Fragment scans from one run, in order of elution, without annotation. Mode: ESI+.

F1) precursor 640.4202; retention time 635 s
Tall, > 20 %: 640.4174
Medium, 5–20 %: 637.4553 291.2005 637.3336 192.1060 606.8914 179.0717 298.8615 625.1138 515.8914 437.1904 158.1141 196.9806 480.5567

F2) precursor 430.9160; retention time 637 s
Tall, > 20 %: 226.9521
Medium, 5–20 %: 158.9638 227.9544 429.3226 184.8902 428.4114 294.9444
Short, ≤ 5 %: 363.0216 364.9505 157.9885 422.3403 193.9898 294.9035 306.8877

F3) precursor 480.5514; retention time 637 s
Tall, > 20 %: 480.5499
Short, ≤ 5 %: 140.1433 270.3282 450.2866 256.2989 308.8958 380.8186 301.2170 441.2990 297.1891 168.0607 271.3141 380.3876 413.8431

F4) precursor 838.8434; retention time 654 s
Tall, > 20 %: 226.9507 566.8921 702.8691 430.9158 362.9298 158.9659
Medium, 5–20 %: 498.8987 770.8346 634.8833 494.5636 703.8657 401.9571 737.3137 704.8846

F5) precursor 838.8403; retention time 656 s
Tall, > 20 %: 226.9523 702.8607 362.9240 430.9111 158.9634 634.8794 566.8904
Medium, 5–20 %: 227.9534 498.8963 200.9617 228.9606 431.9111 568.8941 343.0128

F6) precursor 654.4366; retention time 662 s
Tall, > 20 %: 654.4311
Medium, 5–20 %: 243.9411 584.3937 79.9670 453.0524 558.5646 266.9842 449.9229 447.9007 340.8086 352.8985 174.9412 392.3305 226.9570

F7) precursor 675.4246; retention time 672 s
Tall, > 20 %: 675.4227
Medium, 5–20 %: 200.9563 226.9520 146.1180 620.8726 537.2380 333.8342 374.8913 634.8813 673.5617 370.0897 135.0515 447.9073 643.4201

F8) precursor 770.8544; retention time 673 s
Tall, > 20 %: 226.9504 430.9131 158.9648 498.9049 566.8853
Medium, 5–20 %: 236.1566 634.8741 362.9273 702.8578 242.9303 344.7881 156.9902 431.9167 118.1185

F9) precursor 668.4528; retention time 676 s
Tall, > 20 %: 668.4490 362.9232 226.9514 158.9640
Medium, 5–20 %: 430.9106 294.9384 388.3467 313.3042 437.1841 634.8769 666.4518 277.2002 492.3506 160.9665

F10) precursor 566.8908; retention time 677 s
Tall, > 20 %: 226.9523 362.9279 430.9165 294.9399 158.9625
Medium, 5–20 %: 431.9172 498.8989 363.9310 432.9260 520.5883 226.2644 166.1260 514.8220 288.0615

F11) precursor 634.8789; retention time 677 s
Tall, > 20 %: 362.9263 226.9503 430.9143 158.9670 632.1058 225.0755
Medium, 5–20 %: 294.9374 352.1768 210.1470 431.9202 631.1181 311.3036 227.9632 250.1400

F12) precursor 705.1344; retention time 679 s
Tall, > 20 %: 705.1331 430.9133 226.9517 566.8911
Medium, 5–20 %: 158.9634 362.9293 498.8985 634.8766 294.9375 702.5042 432.9261 431.9176 703.5010
Short, ≤ 5 %: 703.4456

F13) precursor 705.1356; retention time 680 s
Tall, > 20 %: 705.1296 430.9130 226.9511 362.9227
Medium, 5–20 %: 566.8832 158.9634 702.5168 498.8977 499.9026 701.4973 227.9548 634.8724 210.1430 494.5493

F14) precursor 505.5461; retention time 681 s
Tall, > 20 %: 505.5458 320.8698 371.1585 252.8772 121.0694 503.4729 503.5089 375.6569 254.3015
Medium, 5–20 %: 271.3291 177.0846 321.8645 461.1908 256.2584

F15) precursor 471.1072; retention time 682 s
Tall, > 20 %: 471.1034 469.3636 172.1160 116.0540
Medium, 5–20 %: 226.9490 467.7773 196.9886 468.5434 428.9738 467.5557 200.9516 173.1210 174.0860 403.2250

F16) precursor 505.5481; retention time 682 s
Tall, > 20 %: 505.5408 388.8490 503.3712 503.4375 256.2967 437.1497 503.8141 184.8884 235.1343 242.2811 158.9699 373.9115 172.1116 466.9749

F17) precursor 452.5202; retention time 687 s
Tall, > 20 %: 452.5184
Medium, 5–20 %: 242.2847 180.9986 329.2467 415.3706 449.3033 318.9351 414.2667 449.3876
Short, ≤ 5 %: 226.9596 259.2783 187.0372

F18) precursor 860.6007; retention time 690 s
Tall, > 20 %: 632.3881 860.5959 633.3900
Medium, 5–20 %: 378.1935 363.1873 634.3953 226.9502 278.1364 395.2556 260.1259 505.2851
Short, ≤ 5 %: 210.1488 250.1426 507.3144

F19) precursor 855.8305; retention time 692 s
Tall, > 20 %: 632.3904 226.9541
Medium, 5–20 %: 633.3918 260.1272 430.9150 505.2789 158.9678 378.1868 363.1995 278.1366 362.9244 136.0386 377.2422 566.8911

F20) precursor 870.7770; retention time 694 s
Tall, > 20 %: 226.9527 566.8838 430.9146
Medium, 5–20 %: 567.8979 145.0678 634.8742 363.9286 158.9650 702.8597 227.9462 868.7331 770.8536 407.3583 635.8701

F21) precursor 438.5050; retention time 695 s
Tall, > 20 %: 438.5024
Medium, 5–20 %: 245.0788 243.9428 371.8301
Short, ≤ 5 %: 268.3193 398.9855 167.0095 353.6923 269.0827 270.9698 303.1855 379.6850 214.2493 186.1886

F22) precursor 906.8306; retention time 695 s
Tall, > 20 %: 226.9533 634.8790 770.8482
Medium, 5–20 %: 566.8853 498.9000 362.9253 702.8649 430.9160 430.9897 522.5978 549.5558 159.1136 352.8809 568.9802

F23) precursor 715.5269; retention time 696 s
Tall, > 20 %: 715.5230
Medium, 5–20 %: 226.9494 158.9642 210.1473 383.2844 362.9232 447.9070 405.2746 566.8793 498.8955 116.9832 621.5553 100.1206 448.9850

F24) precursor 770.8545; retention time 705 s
Tall, > 20 %: 226.9529 498.9019 430.9165 566.8834
Medium, 5–20 %: 362.9278 702.8633 158.9650 108.0800 501.9750 216.9032 634.8736 388.8898 683.6216 163.1487

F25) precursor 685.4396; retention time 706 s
Tall, > 20 %: 685.4392
Short, ≤ 5 %: 226.9528

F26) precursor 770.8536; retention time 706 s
Tall, > 20 %: 226.9529 430.9201 158.9653 498.9057 566.8944
Medium, 5–20 %: 634.8817 227.9566 499.9039 431.9227 702.8738 568.8984 235.1310 108.0812 495.5657

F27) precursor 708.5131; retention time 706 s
Tall, > 20 %: 495.2662 663.4586 708.5135 551.3262 496.2724 439.2070 664.4635 552.3303 665.4613
Medium, 5–20 %: 608.3892 226.9486 440.2007 158.9632 609.3995

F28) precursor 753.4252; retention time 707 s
Tall, > 20 %: 685.4382 686.4426 226.9518 687.4501
Medium, 5–20 %: 751.5274 633.3059 750.5029 362.9259 650.2000 711.3728 582.2614 430.9208 753.4336 354.0907

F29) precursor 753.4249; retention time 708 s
Tall, > 20 %: 685.4319 686.4375
Medium, 5–20 %: 687.4415 226.9513 158.9637 423.2812 634.3179 633.3145 362.9319 379.9294 683.1879 685.2964 625.4086 419.2574

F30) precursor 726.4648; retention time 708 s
Tall, > 20 %: 685.4373 686.4412
Medium, 5–20 %: 687.4427

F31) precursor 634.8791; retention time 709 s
Tall, > 20 %: 226.9506 430.9101 362.9248 158.9648
Medium, 5–20 %: 352.1833 363.9297 225.0708 498.9015 294.9360 226.1021 364.9266 210.1435 466.5287 620.7176

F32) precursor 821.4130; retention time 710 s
Tall, > 20 %: 685.4323 226.9521
Medium, 5–20 %: 686.4371 687.4494 663.4534 243.9415 161.0800 175.9585 157.1735 488.3279 134.0861 430.9166 329.2420 158.1932

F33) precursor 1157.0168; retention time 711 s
Tall, > 20 %: 494.5641 495.5678
Medium, 5–20 %: 226.9476 1157.0135 498.9010 685.4251 158.9690 362.9259 687.4343 496.5650 1091.8174 447.9014 472.9083
Short, ≤ 5 %: 787.8864

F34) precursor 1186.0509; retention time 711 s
Tall, > 20 %: 522.5945 523.6017
Medium, 5–20 %: 430.9128 524.6102 226.9550 685.4470 1186.0409 121.9451 507.1451 362.9260 320.8669 1018.7742 393.0831 517.3886

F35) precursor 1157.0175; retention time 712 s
Tall, > 20 %: 494.5669 495.5677 226.9506
Medium, 5–20 %: 362.9300 685.4391 447.8942 1157.0045 498.8959 1008.8703 686.4413 422.8796 1052.8390 132.9892 552.7714

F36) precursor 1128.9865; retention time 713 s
Tall, > 20 %: 466.5344 226.9508 467.5366
Medium, 5–20 %: 158.9684 430.9131 685.4465 1015.3098 362.9195 447.9086 498.9092 364.2278 217.0725 469.5330 787.8258

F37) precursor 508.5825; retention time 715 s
Tall, > 20 %: 508.5805
Medium, 5–20 %: 506.5534 226.9509 505.5421 466.4970
Short, ≤ 5 %: 254.2831 366.9151 385.2318 504.8231 288.0513 466.4526 457.9761 270.9747 456.8396

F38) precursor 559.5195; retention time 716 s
Tall, > 20 %: 559.5168
Medium, 5–20 %: 362.9176 408.2021 216.9222 459.2761 172.1099 406.8681 430.9091 500.9401 425.8857 158.9637 426.3952 200.9480 218.9154

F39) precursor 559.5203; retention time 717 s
Tall, > 20 %: 559.5175
Medium, 5–20 %: 226.9512 557.4468 388.9518 158.9630
Short, ≤ 5 %: 352.8995 557.5223 504.8946 344.2457 527.8505 437.8595 133.9874 235.1293 556.5312

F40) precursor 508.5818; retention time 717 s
Tall, > 20 %: 508.5812
Medium, 5–20 %: 506.5615 505.5407 256.2917 374.9378 283.3282 371.1643 439.2600
Short, ≤ 5 %: 392.8909 256.2552 439.0473 127.1516 506.5043 184.2169

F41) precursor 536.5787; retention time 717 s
Tall, > 20 %: 536.5789
Medium, 5–20 %: 534.5900 533.3450 284.2950 534.5554 533.4522 200.9480 285.2917 389.9337
Short, ≤ 5 %: 453.7838 226.9498 368.1475 157.0867 256.2572

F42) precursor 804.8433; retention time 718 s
Tall, > 20 %: 146.1182 226.9527 430.9153 158.9663
Medium, 5–20 %: 498.8998 522.5937 800.6094 147.0908 147.1172 362.9281 122.0949 502.9332 766.0035 472.9227

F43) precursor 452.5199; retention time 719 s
Tall, > 20 %: 452.5179
Medium, 5–20 %: 228.2654 261.0242 184.9089 450.3325 226.9494 315.1922 436.4567 436.4858 113.0603 241.0016 295.1199 296.3315 352.8172

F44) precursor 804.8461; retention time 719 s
Tall, > 20 %: 146.1180 226.9535
Medium, 5–20 %: 498.8979 362.9302 430.9162 634.8826 800.5933 158.9642 801.5548 801.6072 265.1369 194.1670 400.9477 227.9588

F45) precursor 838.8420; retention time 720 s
Tall, > 20 %: 226.9532 566.8858 702.8652 634.8768 362.9307
Medium, 5–20 %: 430.9190 294.9458 770.8499 158.9653 456.8359 498.9120 563.6907 512.4382 432.9348

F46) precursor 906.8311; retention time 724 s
Tall, > 20 %: 226.9510 362.9242 634.8851 430.9136
Medium, 5–20 %: 702.8616 581.2146 770.8534 158.9628 294.9361 632.2599 631.2549 431.9189 625.2780 262.9792

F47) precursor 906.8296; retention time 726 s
Tall, > 20 %: 226.9523 634.8764 702.8615 362.9246 632.2608 430.9133 158.9680
Medium, 5–20 %: 770.8494 631.2559 633.2711 581.2162 566.8846 294.9449 227.9564

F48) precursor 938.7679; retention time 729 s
Tall, > 20 %: 226.9513 158.9650 430.9174
Medium, 5–20 %: 634.8837 838.8400 770.8417 566.8990 523.6167 226.9234 556.7883 461.2272 243.9491 277.1344 362.9261

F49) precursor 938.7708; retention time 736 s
Tall, > 20 %: 226.9532 430.9158 770.8458 362.9342 498.9005
Medium, 5–20 %: 566.8729 634.8782 907.8242 542.8632 282.1939 364.9318 379.4685 646.5956 361.3061

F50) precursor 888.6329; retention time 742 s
Tall, > 20 %: 632.3876 633.3932 226.9495
Medium, 5–20 %: 888.6219 505.2920 634.8802 362.9283 634.3986 591.2641 210.1530 363.1897 395.2503 158.9610 494.5544

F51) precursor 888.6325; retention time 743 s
Tall, > 20 %: 632.3897 888.6297 633.3917
Medium, 5–20 %: 378.1881 226.9530 634.3929 395.2482 609.2799 430.9112 505.2832 243.9378 260.1265
Short, ≤ 5 %: 487.2836 238.1448

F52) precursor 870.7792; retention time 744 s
Tall, > 20 %: 226.9527 430.9165 566.8904 158.9669
Medium, 5–20 %: 362.9250 634.8878 867.5804 300.9100 337.8800 568.8911 163.0774 335.1891 454.9661 561.2739

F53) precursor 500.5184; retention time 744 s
Tall, > 20 %: 226.9522 362.9298 158.9638
Medium, 5–20 %: 294.9397 500.5190 497.8273 184.8860 90.9786 497.3254 363.9365 430.9301
Short, ≤ 5 %: 76.9282 259.7627 226.8878

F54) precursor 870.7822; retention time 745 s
Tall, > 20 %: 226.9522 430.9160 566.8855 362.9272 702.8643
Medium, 5–20 %: 634.8823 158.9613 770.8619 498.9020 439.0341 261.1817 159.9707 365.2009 653.0171

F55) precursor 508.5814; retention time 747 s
Tall, > 20 %: 508.5769
Medium, 5–20 %: 506.5572 256.2607 256.2925 284.2963 471.0996 226.9481 464.5054
Short, ≤ 5 %: 257.2677 506.3648 254.2946 133.9865 371.1522 447.8921

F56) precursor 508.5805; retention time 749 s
Tall, > 20 %: 508.5771
Medium, 5–20 %: 284.2964 506.5608 256.2608 226.9529 362.9162
Short, ≤ 5 %: 439.1536 175.8237 504.8174 108.0856 506.8220 471.8221 356.3691 505.5373

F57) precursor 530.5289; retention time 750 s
Tall, > 20 %: 530.5287 226.9523
Medium, 5–20 %: 528.5486 430.9192
Short, ≤ 5 %: 158.9628 498.9031 362.9304 85.9854 256.9573 502.8854 521.3603 528.3365 227.9583 431.2638

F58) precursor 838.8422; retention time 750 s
Tall, > 20 %: 226.9522 158.9654 566.8889 702.8653 362.9280 430.9167
Medium, 5–20 %: 634.8835 294.9408 770.8551 498.9090 836.5823 635.8886 772.8456 431.9182

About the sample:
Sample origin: Cyanobacteria
MS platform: maXis
Preparation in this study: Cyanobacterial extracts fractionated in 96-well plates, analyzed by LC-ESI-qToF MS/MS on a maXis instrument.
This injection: method: LC-ESI-qToF MS/MS, maXis
Data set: Cyanobacteria
